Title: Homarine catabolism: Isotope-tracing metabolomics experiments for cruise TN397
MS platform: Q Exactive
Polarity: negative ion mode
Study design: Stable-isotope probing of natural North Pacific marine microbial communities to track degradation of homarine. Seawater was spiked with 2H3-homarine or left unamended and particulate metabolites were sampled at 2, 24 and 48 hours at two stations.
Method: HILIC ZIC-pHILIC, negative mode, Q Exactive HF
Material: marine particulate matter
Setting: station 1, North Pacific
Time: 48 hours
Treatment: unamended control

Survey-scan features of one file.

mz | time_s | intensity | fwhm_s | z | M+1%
93.0195 | 1028 | 4.4e4 | 8 | - | -
132.0557 | 1031 | 5.2e5 | 9 | - | -
122.0349 | 1031 | 2.8e5 | 18 | - | -
209.0087 | 1031 | 2.3e5 | 11 | - | -
159.0668 | 1031 | 2.0e5 | 4 | - | -
177.0775 | 1031 | 1.2e5 | 7 | - | -
142.0401 | 1031 | 5.0e4 | 27 | - | -
212.2357 | 1031 | 4.3e4 | 9 | - | -
136.0506 | 1032 | 4.5e5 | 5 | - | -
66.0085 | 1032 | 3.8e5 | 12 | - | -
124.0504 | 1032 | 2.6e5 | 6 | - | -
80.9157 | 1032 | 2.2e5 | 4 | - | -
108.0192 | 1032 | 2.1e5 | 5 | - | -
136.9390 | 1032 | 2.1e5 | 4 | - | -
98.9547 | 1032 | 2.1e5 | 4 | - | -
78.9177 | 1032 | 1.6e5 | 4 | - | -
84.0191 | 1032 | 1.5e5 | 16 | - | -
110.0429 | 1032 | 8.2e4 | 26 | - | -
127.0502 | 1032 | 7.7e4 | 21 | - | -
165.0185 | 1032 | 7.6e4 | 14 | - | -
164.0458 | 1032 | 6.1e4 | 23 | - | -
202.0730 | 1032 | 5.8e4 | 20 | - | -
84.0272 | 1032 | 5.7e4 | 29 | - | -
160.0620 | 1032 | 5.4e4 | 9 | - | -
108.0386 | 1032 | 5.4e4 | 11 | - | -
151.0504 | 1032 | 5.1e4 | 45 | - | -
135.0666 | 1032 | 5.1e4 | 20 | - | -
150.0300 | 1032 | 4.9e4 | 10 | - | -
135.0302 | 1032 | 4.8e4 | 30 | - | -
95.0603 | 1032 | 4.5e4 | 38 | - | -
115.0502 | 1032 | 4.2e4 | 43 | - | -
79.0289 | 1034 | 5.3e4 | 15 | - | -
94.0035 | 1034 | 5.0e4 | 10 | - | -
61.0043 | 1035 | 6.5e4 | 23 | - | -
125.0346 | 1037 | 1.2e5 | 19 | - | -
76.0028 | 1038 | 8.5e4 | 4 | - | -
94.0399 | 1038 | 5.6e4 | 5 | - | -
133.0590 | 1039 | 4.9e4 | 21 | - | -
237.1241 | 1039 | 4.5e4 | 32 | - | -
68.0242 | 1040 | 4.6e4 | 24 | - | -
61.0270 | 1041 | 8.5e4 | 15 | - | -
76.9868 | 1042 | 3.1e5 | 5 | - | -
61.0359 | 1042 | 8.3e4 | 35 | - | -
117.9276 | 1043 | 1.7e5 | 12 | - | -
145.0511 | 1044 | 4.4e5 | 6 | - | -
134.0350 | 1044 | 2.6e5 | 15 | - | -
118.0400 | 1044 | 2.6e5 | 9 | - | -
90.0086 | 1044 | 2.4e5 | 6 | - | -
158.0463 | 1044 | 6.9e4 | 8 | - | -
169.0512 | 1044 | 6.0e4 | 9 | - | -
154.0614 | 1044 | 5.3e4 | 7 | - | -
162.0777 | 1044 | 5.1e4 | 15 | - | -
201.0777 | 1044 | 4.9e4 | 14 | - | -
92.0242 | 1045 | 5.3e5 | 23 | - | -
105.0447 | 1045 | 3.7e5 | 9 | - | -
120.0556 | 1045 | 3.6e5 | 6 | - | -
122.0349 | 1045 | 3.5e5 | 6 | - | -
148.0507 | 1045 | 3.1e5 | 9 | - | -
131.0354 | 1045 | 3.1e5 | 6 | - | -
130.0400 | 1045 | 2.6e5 | 6 | - | -
163.0617 | 1045 | 2.4e5 | 6 | - | -
124.0505 | 1045 | 2.3e5 | 18 | - | -
93.0082 | 1045 | 2.2e5 | 6 | - | -
157.0512 | 1045 | 2.2e5 | 6 | - | -
107.0239 | 1045 | 2.1e5 | 6 | - | -
133.0509 | 1045 | 2.0e5 | 6 | - | -
121.0396 | 1045 | 2.0e5 | 6 | - | -
162.0665 | 1045 | 1.6e5 | 6 | - | -
175.0618 | 1045 | 1.3e5 | 9 | - | -
186.0779 | 1045 | 1.3e5 | 5 | - | -
116.0243 | 1045 | 1.2e5 | 6 | - | -
89.0133 | 1045 | 1.1e5 | 14 | - | -
187.0619 | 1045 | 9.6e4 | 6 | - | -
146.0351 | 1045 | 8.8e4 | 12 | - | -
135.0553 | 1045 | 7.6e4 | 7 | - | -
161.0825 | 1045 | 7.2e4 | 4 | - | -
190.0729 | 1045 | 7.1e4 | 9 | - | -
99.9246 | 1045 | 5.6e4 | 22 | - | -
165.0775 | 1045 | 5.5e4 | 10 | - | -
178.0615 | 1045 | 5.0e4 | 19 | - | -
216.0888 | 1045 | 5.0e4 | 9 | - | -
210.0781 | 1045 | 4.4e4 | 16 | - | -
194.9053 | 1046 | 1.5e5 | 12 | - | -
134.8936 | 1046 | 1.1e5 | 13 | - | -
61.0010 | 1047 | 3.9e5 | 14 | - | -
61.9981 | 1047 | 1.1e5 | 158 | - | -
114.9329 | 1047 | 6.3e4 | 13 | - | -
207.9527 | 1047 | 4.3e4 | 18 | - | -
61.0059 | 1048 | 4.9e4 | 10 | - | -
95.9790 | 1049 | 1.2e5 | 160 | - | -
118.9258 | 1049 | 4.7e4 | 11 | - | -
222.9296 | 1049 | 4.5e4 | 13 | - | -
136.9391 | 1053 | 1.1e5 | 4 | - | -
76.9868 | 1056 | 2.5e5 | 5 | - | -
112.9361 | 1056 | 1.1e5 | 31 | - | -
76.0027 | 1056 | 9.3e4 | 8 | - | -
107.0370 | 1056 | 5.0e4 | 16 | - | -
102.9875 | 1058 | 4.2e4 | 30 | - | -
216.0888 | 1059 | 4.6e4 | 10 | - | -
61.0270 | 1060 | 7.6e4 | 16 | - | -
